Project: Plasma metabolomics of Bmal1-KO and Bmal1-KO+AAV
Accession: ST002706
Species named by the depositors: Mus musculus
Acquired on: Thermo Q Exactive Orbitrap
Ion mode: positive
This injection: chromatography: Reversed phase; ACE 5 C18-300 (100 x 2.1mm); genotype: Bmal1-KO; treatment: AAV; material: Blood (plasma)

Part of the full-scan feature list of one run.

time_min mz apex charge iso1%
11.58 79.054 1.5e5 - -
11.58 154.033 8.3e5 - -
11.58 143.547 6.0e5 - -
11.58 144.563 5.7e5 - -
11.58 207.054 5.0e5 - -
11.58 304.094 3.5e5 1 12
11.58 862.346 2.8e5 1 58
11.58 121.078 2.7e5 - -
11.58 145.064 2.2e5 - -
11.58 591.206 1.8e5 1 45
11.58 569.215 1.5e5 - -
11.58 289.048 1.4e5 - -
11.58 205.572 1.3e5 - -
11.59 185.059 2.9e5 - -
11.59 333.583 2.7e5 - -
11.59 834.346 2.4e5 1 44
11.59 135.558 2.1e5 - -
11.59 132.052 2.1e5 - -
11.59 207.112 1.6e5 - -
11.59 856.326 1.3e5 - -
11.59 310.101 1.1e6 1 19
11.59 597.214 7.1e5 1 37
11.59 326.075 1.7e5 - -
11.59 361.613 1.5e5 - -
11.59 613.187 1.3e5 - -
11.59 818.369 1.2e5 1 71
11.59 167.083 1.1e6 - -
11.59 576.236 9.7e5 1 19
11.59 192.065 4.7e5 - -
11.59 148.076 4.2e5 - -
11.59 229.048 3.1e5 2 30
11.59 152.551 2.0e5 - -
11.59 104.062 1.6e5 - -
11.59 154.535 1.5e5 - -
11.59 840.356 1.4e5 1 40
11.59 207.555 1.3e5 - -
11.60 190.085 7.7e5 1 15
11.60 107.049 5.5e5 1 7
11.60 91.054 5.1e5 - -
11.60 253.142 2.6e5 - -
11.60 181.121 2.3e5 - -
11.60 290.125 1.7e5 - -
11.60 104.058 1.6e5 - -
11.60 137.040 1.5e5 - -
11.60 74.024 1.3e5 - -
11.60 84.064 2.7e5 - -
11.60 79.054 2.0e5 - -
11.60 165.862 1.4e5 - -
11.60 157.553 1.3e5 - -
11.60 349.111 2.0e5 - -
11.60 223.096 1.4e5 - -
11.61 614.244 1.1e6 1 31
11.61 118.065 7.9e5 1 10
11.61 343.104 7.8e5 1 20
11.61 653.253 3.2e5 1 35
11.61 636.225 2.7e5 1 40
11.61 592.260 2.2e5 - -
11.61 187.086 4.8e5 - -
11.61 631.271 4.2e5 1 30
11.61 117.057 1.4e5 - -
11.61 132.081 3.6e5 - -
11.61 144.081 3.3e5 - -
11.61 203.081 1.9e5 - -
11.62 271.069 2.5e5 - -
11.62 170.059 1.3e5 - -
11.62 279.093 9.0e5 1 22
11.62 164.534 2.3e5 - -
11.62 147.068 1.9e5 - -
11.62 350.206 3.9e5 1 29
11.62 79.018 1.8e5 - -
11.62 70.013 1.6e5 - -
11.62 304.140 1.3e5 - -
11.63 163.052 1.5e5 - -
11.63 185.046 1.2e5 - -
11.63 81.521 5.3e5 - -
11.64 199.987 1.4e5 - -
11.64 115.112 1.9e5 - -
11.65 227.164 3.8e5 1 14
11.65 343.294 2.2e5 1 23
11.66 365.277 1.4e5 1 17
11.67 245.174 4.2e5 1 13
11.67 172.169 1.8e5 1 11
11.67 91.028 1.5e5 - -
11.68 195.138 1.9e5 - -
11.68 251.127 1.7e5 1 15
11.69 185.153 6.0e5 1 12
11.69 167.143 3.3e5 1 11
11.69 207.135 2.5e5 1 11
11.70 156.042 5.1e5 1 6
11.71 81.521 5.8e5 - -
11.72 151.075 5.6e5 1 9
11.72 175.111 1.3e5 - -
11.72 82.538 6.3e5 - -
11.75 81.521 5.4e5 - -
11.75 73.532 1.3e5 - -
11.77 157.083 1.3e5 - -
11.80 257.174 1.3e5 1 15
11.80 81.070 3.7e5 1 7
11.80 73.065 2.8e5 - -
11.81 295.226 2.3e5 1 18
11.81 289.236 5.6e5 1 18
11.82 145.122 6.4e5 1 8
11.82 73.065 3.8e5 1 5
11.82 331.247 5.4e5 1 21
11.82 353.229 1.7e5 1 23
11.82 313.236 1.6e5 1 20
11.82 272.185 1.3e5 1 19
11.83 300.198 6.7e5 1 19
11.83 255.158 3.5e5 1 14
11.83 167.012 6.2e5 - -
11.83 81.521 5.9e5 - -
11.83 102.536 4.3e5 - -
11.84 213.148 1.5e5 1 15
11.84 473.325 1.5e5 1 35
11.85 225.148 2.0e5 1 17
11.88 560.334 5.5e5 1 30
11.89 104.107 9.8e5 1 6
11.89 584.333 2.6e5 1 34
11.92 143.997 1.2e5 - -
11.94 254.174 2.1e5 1 16
11.96 245.116 2.7e5 1 15
11.96 237.148 1.8e5 1 14
11.97 81.521 5.6e5 - -
11.97 378.239 1.2e5 1 24
11.97 201.184 1.2e5 1 15
11.98 113.060 3.6e5 1 7
11.98 304.175 3.5e5 1 14
11.98 309.130 2.2e5 1 17
11.98 331.226 2.0e5 1 23
11.99 81.521 5.3e5 - -
12.02 199.169 9.4e5 1 13
12.02 81.521 5.3e5 - -
12.02 221.152 3.3e5 1 14
12.03 95.044 2.4e5 - -
12.06 214.089 3.6e5 1 12
12.06 365.265 1.3e5 1 23
12.08 121.101 2.3e5 1 11
12.08 167.106 1.7e5 1 10
12.11 367.331 5.4e5 1 26
12.11 389.313 1.2e5 1 23
12.12 177.127 1.2e5 - -
12.13 296.255 7.4e5 1 18
12.13 139.111 5.5e5 1 11
12.14 81.521 4.8e5 - -
12.14 229.179 3.1e5 1 14
12.14 211.132 1.4e5 1 14
12.15 259.190 4.6e5 1 13
12.15 241.179 2.1e5 1 16
12.15 73.532 1.3e5 - -
12.16 169.158 9.0e5 1 12
12.17 172.169 1.6e5 1 13
12.18 111.519 3.3e5 - -
12.18 94.546 2.1e5 - -
12.20 155.143 1.6e5 1 13
12.21 253.143 1.8e5 1 15
12.24 81.521 4.9e5 - -
12.25 209.189 1.7e5 - -
12.26 290.268 6.0e5 1 17
12.26 183.138 2.2e5 1 12
12.26 277.179 2.5e5 1 17
12.26 229.179 1.3e5 - -
12.27 181.086 3.2e5 1 11
12.28 219.137 2.5e5 1 16
12.28 185.153 6.5e5 1 12
12.29 167.143 2.9e5 1 12
12.32 223.169 1.5e5 1 15
12.33 311.184 6.0e5 1 18
12.33 293.208 1.8e5 1 15
12.34 123.117 2.3e5 1 12
12.34 253.215 1.4e5 1 17
12.34 281.137 1.3e5 1 16
12.34 227.200 1.8e5 1 14
12.34 302.214 2.7e5 1 17
12.35 81.521 5.6e5 - -
12.36 209.153 2.8e5 1 14
12.36 135.117 2.6e5 1 10
12.37 81.521 5.0e5 - -
12.40 315.252 2.5e5 1 21
12.41 81.521 5.7e5 - -
12.41 297.242 2.6e5 1 23
12.41 279.231 2.4e5 1 21
12.41 337.234 1.7e5 1 19
12.44 81.521 5.2e5 - -
12.47 337.272 2.2e5 1 21
12.48 81.521 5.0e5 - -
12.48 272.258 3.0e5 1 18
12.50 73.532 1.2e5 - -
12.51 323.257 1.3e5 1 21
12.51 181.158 1.8e5 1 15
12.52 327.007 7.3e5 1 11
12.52 361.272 4.6e5 1 25
12.52 331.001 2.2e5 1 10
12.52 621.302 1.8e5 1 36
12.52 250.999 1.5e5 - -
12.52 129.127 3.8e5 1 9
12.53 131.533 1.4e5 - -
12.55 380.255 4.9e5 1 19
12.55 468.307 2.0e5 1 25
12.56 476.276 1.8e5 1 27
12.57 231.231 1.7e5 1 16
12.57 177.054 1.0e6 1 10
12.57 223.096 5.0e5 1 13
12.57 149.023 4.8e5 1 8
12.57 245.078 2.5e5 1 13
12.59 354.284 9.5e5 1 20
12.62 191.143 1.5e5 - -
12.62 273.205 2.0e5 1 13
12.63 579.292 1.9e5 1 32
12.63 227.163 1.5e5 1 14
12.64 288.252 1.7e5 1 17
12.66 603.292 4.8e5 1 34
12.66 621.302 1.7e5 1 37
12.66 643.284 1.2e5 1 32
12.67 407.301 1.9e5 1 29
12.69 421.316 1.1e6 1 27
12.69 768.537 1.8e5 1 50
12.69 414.214 1.5e5 1 28
12.69 243.195 2.3e5 1 15
12.70 542.323 2.6e5 1 31
12.71 476.276 5.0e5 1 24
12.72 526.292 1.7e5 1 32
12.72 490.289 2.0e5 1 28
12.72 193.122 1.5e5 1 12
12.73 209.153 2.7e5 1 12
12.74 500.276 1.3e5 1 30
12.74 111.117 4.2e5 1 10
12.76 257.114 2.3e5 1 16
12.78 81.521 5.1e5 - -
12.79 256.263 2.5e5 1 16
12.80 494.323 7.1e5 1 29
12.80 540.305 3.5e5 1 28
12.81 105.111 1.4e5 - -
12.82 542.323 1.1e6 1 30
12.82 564.305 1.5e5 1 32
12.84 81.521 4.4e5 - -
12.84 452.276 1.6e5 1 23
12.85 195.137 2.1e5 1 15
12.86 512.334 3.8e5 1 31
12.88 526.292 1.2e5 1 30
12.89 214.252 3.4e5 1 16
12.90 122.547 7.5e5 - -
12.90 437.192 2.8e5 1 23
12.90 432.237 2.3e5 1 27
12.90 453.166 1.8e5 1 28
12.91 415.210 3.2e5 1 26
12.92 81.521 4.4e5 - -
12.93 213.184 5.2e5 1 13
12.93 197.153 7.1e5 1 13
12.96 516.305 9.8e5 1 27
12.97 266.638 2.5e5 - -
12.97 566.323 1.9e5 1 34
12.98 230.247 7.0e5 1 15
12.98 193.122 1.7e5 1 13
12.98 81.521 3.9e5 - -
12.99 183.174 5.0e5 1 13
13.01 227.200 4.0e5 1 14
13.01 500.274 1.8e5 1 28
13.01 258.623 1.4e5 2 25
13.02 338.290 1.7e5 1 21
13.02 321.262 1.2e5 1 20
13.02 227.127 9.7e5 1 14
13.02 249.109 4.1e5 1 14
13.02 83.086 1.5e5 - -
13.02 244.154 1.4e5 - -
13.03 524.274 2.2e5 1 29
13.03 270.623 1.7e5 2 28
13.04 119.090 2.0e5 - -
13.04 251.163 1.4e5 1 14
13.04 125.071 1.5e5 - -
13.04 808.581 1.5e5 1 49
13.04 482.323 1.3e5 1 26
13.05 277.237 2.7e5 1 18
13.05 548.273 2.3e5 1 35
13.05 282.623 2.0e5 2 29
13.06 81.521 4.0e5 - -
13.06 294.263 2.3e5 - -
13.06 182.985 1.4e5 - -
13.08 81.521 3.7e5 - -
13.08 265.179 1.2e5 1 17
13.09 287.221 1.7e5 1 18
13.09 166.098 1.6e5 - -
13.09 299.257 1.5e5 1 20
13.10 255.193 1.7e5 1 15
13.10 233.210 3.2e5 1 16
13.11 185.153 1.1e6 1 12
13.11 167.143 5.2e5 1 14
13.11 149.132 1.3e5 - -
13.12 558.294 2.8e5 1 37
13.12 271.657 4.6e5 2 44
13.13 287.632 2.6e5 - -
13.13 539.311 1.3e5 2 53
13.13 89.507 1.3e5 - -
13.14 184.073 9.0e5 1 6
13.14 303.646 2.9e5 - -
13.14 567.323 2.7e5 - -
13.14 184.063 1.8e5 - -
13.14 125.000 1.2e5 - -
13.14 570.344 6.6e5 1 17
13.14 291.646 4.9e5 2 32
13.14 81.521 3.0e5 - -
13.15 283.658 1.5e5 1 22
13.15 997.624 1.4e5 1 67
13.16 566.320 8.1e5 - -
13.16 282.623 2.4e5 2 32
13.16 258.623 2.5e5 2 28
13.17 170.056 1.3e5 - -
13.17 500.273 2.6e5 - -
13.17 270.623 2.4e5 2 31
13.17 524.274 2.2e5 1 27
13.17 548.273 2.0e5 - -
13.18 259.190 4.4e5 1 15
13.19 808.581 1.8e5 1 45
13.21 82.538 4.1e5 - -
13.21 81.521 3.8e5 - -
13.22 140.068 1.0e6 1 5
13.22 156.042 1.9e5 - -
13.22 257.210 1.2e5 - -
13.23 179.106 2.2e5 - -
13.24 606.294 2.0e5 1 34
13.24 211.169 1.7e5 1 14
13.24 247.166 1.3e5 - -
13.24 209.153 2.6e5 1 16
13.24 303.646 8.3e5 2 33
13.24 295.657 2.3e5 2 44
13.24 111.541 1.9e5 - -
13.24 311.632 1.4e5 2 39
13.25 528.307 1.8e5 1 29
13.26 291.646 9.8e5 2 34
13.26 563.312 1.4e5 2 68
13.27 283.657 2.2e5 - -
13.27 184.073 2.1e5 - -
13.27 90.526 6.6e5 - -
13.27 299.632 1.8e5 - -
13.27 239.127 1.6e5 - -
13.27 502.329 1.3e5 - -
13.28 280.148 9.2e5 2 21
13.28 287.632 7.1e5 2 26
13.28 271.657 6.6e5 - -
13.28 551.311 2.1e5 2 69
13.28 289.631 1.5e5 - -
13.28 539.310 4.5e5 2 56
13.28 520.652 3.2e5 - -
13.28 287.129 1.5e5 - -
13.29 288.651 1.5e5 - -
13.29 288.633 2.9e5 2 58
13.29 272.159 2.8e5 2 51
13.29 502.335 1.7e5 - -
13.30 431.315 2.3e5 1 36
13.30 531.321 1.4e5 - -
13.30 249.148 1.4e5 - -
13.31 84.081 3.1e5 - -
13.32 81.521 2.7e5 - -
13.33 269.258 4.6e5 1 21
13.33 84.081 2.8e5 - -
13.34 197.153 3.0e5 1 14
13.35 558.294 3.5e5 - -
13.35 84.081 2.7e5 - -
13.35 253.179 2.7e5 1 18
13.35 504.307 1.4e5 1 33
13.37 570.353 4.6e5 1 31
13.38 115.075 8.6e5 1 8
13.38 81.521 3.5e5 - -
13.38 413.229 1.4e5 1 23
13.38 105.110 1.8e5 - -
13.39 454.292 4.1e5 1 28
13.39 528.307 1.6e5 1 29
13.40 125.986 2.5e5 - -
13.40 370.294 2.1e5 1 18
13.40 258.278 2.1e5 1 19
13.42 259.190 6.2e5 1 14
13.42 129.055 5.1e5 1 6
13.42 147.065 4.5e5 1 7
13.42 111.044 2.5e5 - -
13.42 281.172 1.5e5 - -
13.43 90.526 1.1e6 - -
13.43 508.339 4.7e5 1 28
13.43 267.171 5.0e5 1 14
13.43 81.521 3.8e5 - -
13.43 211.109 1.6e5 - -
13.43 98.984 1.3e5 - -
13.45 269.258 5.5e5 1 16
13.45 156.042 2.4e5 - -
13.46 99.512 1.5e5 - -
13.48 124.087 6.5e5 - -
13.48 122.547 4.7e5 - -
13.48 81.521 3.6e5 - -
13.48 102.536 2.6e5 - -
13.48 167.012 3.9e5 - -
13.48 151.035 2.0e5 - -
13.48 125.071 1.6e5 - -
13.49 592.336 1.8e5 1 35
13.49 570.354 1.0e6 1 33
13.49 193.122 1.5e5 1 13
13.50 528.307 1.7e5 1 29
13.51 504.307 2.6e5 1 26
13.51 200.200 2.0e5 1 13
13.52 227.200 3.4e5 1 13
13.52 143.143 1.3e5 - -
13.52 89.507 1.3e5 - -
13.54 178.567 1.4e5 2 30
